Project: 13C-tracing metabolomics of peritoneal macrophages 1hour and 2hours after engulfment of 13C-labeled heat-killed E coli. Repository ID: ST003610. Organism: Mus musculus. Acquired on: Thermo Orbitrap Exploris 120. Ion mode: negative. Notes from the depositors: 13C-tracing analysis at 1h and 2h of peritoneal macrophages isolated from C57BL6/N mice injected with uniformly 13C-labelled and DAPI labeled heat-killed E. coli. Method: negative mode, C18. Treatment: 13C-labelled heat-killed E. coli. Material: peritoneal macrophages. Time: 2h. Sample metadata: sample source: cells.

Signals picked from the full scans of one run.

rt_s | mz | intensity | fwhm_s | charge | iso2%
122 | 408.269 | 2.5e5 | 5 | - | -
122 | 467.309 | 2.1e5 | 2 | - | -
122 | 466.808 | 1.8e5 | 2 | - | -
122 | 462.257 | 1.7e5 | 2 | - | -
122 | 359.120 | 1.7e5 | 6 | - | -
122 | 384.175 | 1.6e5 | 2 | - | -
122 | 831.595 | 1.3e5 | 8 | - | -
122 | 966.514 | 1.0e5 | 5 | - | -
122 | 390.294 | 9.7e4 | 2 | - | -
122 | 385.154 | 9.5e4 | 2 | - | -
122 | 283.192 | 3.5e5 | 2 | - | -
122 | 321.211 | 2.7e5 | 2 | - | -
122 | 469.317 | 2.5e5 | 2 | - | -
122 | 511.304 | 2.3e5 | 2 | - | -
122 | 445.186 | 2.0e5 | 1 | - | -
122 | 351.221 | 2.0e5 | 2 | - | -
122 | 390.328 | 1.3e5 | 6 | - | -
122 | 312.117 | 1.1e5 | 9 | - | -
122 | 503.108 | 1.1e5 | 8 | - | -
122 | 839.600 | 6.8e4 | 4 | - | -
122 | 425.258 | 3.8e5 | 1 | - | -
122 | 458.800 | 1.5e5 | 2 | - | -
122 | 869.675 | 1.4e5 | 6 | - | -
122 | 341.091 | 1.4e5 | 12 | - | -
122 | 287.223 | 1.3e5 | 2 | - | -
122 | 128.010 | 1.2e5 | 4 | - | -
122 | 248.080 | 1.0e5 | 3 | - | -
123 | 461.310 | 4.2e5 | 2 | 2 | -
123 | 489.278 | 3.5e5 | 2 | 1 | -
123 | 462.815 | 3.1e5 | 2 | - | -
123 | 460.306 | 2.6e5 | 2 | 2 | -
123 | 826.597 | 2.4e5 | 13 | - | -
123 | 459.302 | 2.0e5 | 2 | - | -
123 | 795.924 | 1.7e5 | 3 | - | -
123 | 932.466 | 1.2e5 | 1 | - | -
123 | 147.959 | 1.1e5 | 14 | - | -
123 | 365.273 | 8.4e4 | 2 | - | -
123 | 919.458 | 4.4e5 | 2 | 2 | -
123 | 459.804 | 2.3e5 | 2 | - | -
123 | 752.559 | 1.2e5 | 4 | - | -
123 | 347.226 | 8.6e4 | 2 | - | -
123 | 762.585 | 6.7e5 | 21 | - | -
123 | 195.139 | 3.8e5 | 1 | - | -
123 | 430.182 | 2.4e5 | 11 | - | -
123 | 787.927 | 1.3e5 | 2 | - | -
123 | 255.160 | 1.2e5 | 1 | - | -
123 | 796.547 | 1.2e5 | 3 | - | -
123 | 277.130 | 9.3e4 | 3 | - | -
123 | 129.092 | 8.3e4 | 2 | - | -
124 | 375.278 | 3.4e5 | 4 | - | -
124 | 395.245 | 3.0e5 | 1 | - | -
124 | 358.122 | 1.9e5 | 4 | - | -
124 | 93.824 | 1.5e5 | 2 | - | -
124 | 349.091 | 2.4e5 | 10 | - | -
124 | 358.127 | 1.2e5 | 2 | - | -
124 | 845.675 | 1.0e5 | 2 | - | -
124 | 390.294 | 1.0e5 | 4 | - | -
124 | 852.612 | 3.4e5 | 12 | - | -
124 | 357.247 | 3.0e5 | 6 | - | -
124 | 375.257 | 2.9e5 | 14 | - | -
124 | 765.913 | 2.7e5 | 6 | - | -
124 | 734.498 | 1.1e5 | 8 | - | -
124 | 491.360 | 1.1e5 | 4 | - | -
124 | 829.571 | 1.0e5 | 3 | - | -
124 | 485.271 | 8.2e4 | 2 | - | -
124 | 223.134 | 2.4e5 | 2 | - | -
124 | 489.147 | 1.7e5 | 5 | - | -
124 | 958.517 | 1.6e5 | 8 | - | -
124 | 351.217 | 1.6e5 | 10 | - | -
124 | 389.346 | 1.5e5 | 4 | - | -
124 | 967.016 | 1.2e5 | 3 | - | -
124 | 523.217 | 1.1e5 | 2 | - | -
124 | 855.594 | 9.1e4 | 5 | - | -
125 | 747.566 | 5.5e5 | 16 | - | -
125 | 804.576 | 4.3e5 | 15 | - | -
125 | 347.094 | 4.0e5 | 11 | - | -
125 | 169.123 | 3.0e5 | 3 | - | -
125 | 871.691 | 2.9e5 | 18 | 1 | -
125 | 299.223 | 2.7e5 | 2 | - | -
125 | 371.244 | 2.4e5 | 2 | - | -
125 | 390.328 | 1.9e5 | 3 | - | -
125 | 342.173 | 1.8e5 | 3 | - | -
125 | 444.198 | 1.7e5 | 13 | - | -
125 | 375.314 | 1.5e5 | 7 | - | -
125 | 813.547 | 1.3e5 | 3 | - | -
125 | 325.133 | 1.1e5 | 4 | - | -
125 | 587.239 | 1.0e5 | 2 | - | -
125 | 373.135 | 1.5e5 | 10 | - | -
125 | 297.207 | 1.4e5 | 4 | - | -
125 | 475.382 | 1.1e5 | 3 | - | -
125 | 335.223 | 1.0e5 | 2 | - | -
125 | 343.231 | 9.0e4 | 2 | - | -
125 | 840.576 | 5.3e5 | 18 | - | -
125 | 759.501 | 3.1e5 | 9 | - | -
125 | 766.415 | 2.5e5 | 6 | - | -
125 | 821.469 | 1.9e5 | 7 | - | -
125 | 816.532 | 1.9e5 | 2 | - | -
125 | 299.081 | 1.8e5 | 5 | - | -
125 | 123.902 | 1.8e5 | 7 | - | -
125 | 281.249 | 1.2e5 | 15 | - | -
